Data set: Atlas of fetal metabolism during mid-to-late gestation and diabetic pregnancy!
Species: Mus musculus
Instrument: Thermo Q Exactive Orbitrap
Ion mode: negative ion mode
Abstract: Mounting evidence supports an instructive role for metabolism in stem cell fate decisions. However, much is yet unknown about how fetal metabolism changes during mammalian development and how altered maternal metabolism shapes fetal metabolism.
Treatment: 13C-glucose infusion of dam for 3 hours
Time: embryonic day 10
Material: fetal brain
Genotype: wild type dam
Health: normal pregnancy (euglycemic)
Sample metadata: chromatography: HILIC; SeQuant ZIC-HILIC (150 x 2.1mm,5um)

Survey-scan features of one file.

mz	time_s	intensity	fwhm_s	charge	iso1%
208.118	230	5.9e4	40	-	-
166.110	230	3.0e4	144	-	-
385.128	230	2.6e4	20	-	-
182.979	230	2.4e4	76	-	-
272.882	230	2.2e4	23	-	-
193.081	230	2.2e4	46	-	-
152.533	230	1.8e4	62	-	-
170.020	230	1.5e4	23	-	-
166.073	230	1.5e4	13	-	-
301.072	230	1.4e4	13	-	-
242.960	230	1.2e4	43	-	-
278.928	230	1.1e4	46	-	-
339.982	233	6.6e4	29	-	-
181.026	233	6.2e4	50	-	-
100.003	233	3.2e4	50	-	-
251.078	233	2.3e4	26	-	-
187.999	233	2.3e4	30	-	-
72.992	233	2.1e4	47	-	-
184.968	233	1.8e4	49	-	-
179.058	233	1.4e4	30	-	-
197.043	233	1.2e4	52	-	-
440.945	233	1.2e4	17	-	-
215.128	236	7.8e4	53	-	-
93.000	236	4.0e4	30	-	-
185.025	236	3.4e4	43	-	-
166.108	236	2.6e4	43	-	-
105.045	236	2.5e4	27	-	-
180.040	236	1.8e4	46	-	-
316.015	236	1.7e4	20	-	-
254.103	236	1.1e4	53	-	-
126.018	236	1.0e4	20	-	-
139.997	240	1.3e5	30	-	-
79.956	240	5.1e4	124	-	-
235.072	240	3.7e4	30	-	-
179.010	240	2.6e4	33	-	-
95.003	240	2.5e4	105	-	-
161.063	240	2.3e4	26	-	-
246.961	240	1.9e4	263	-	-
166.046	240	1.8e4	46	-	-
351.982	240	1.6e4	33	-	-
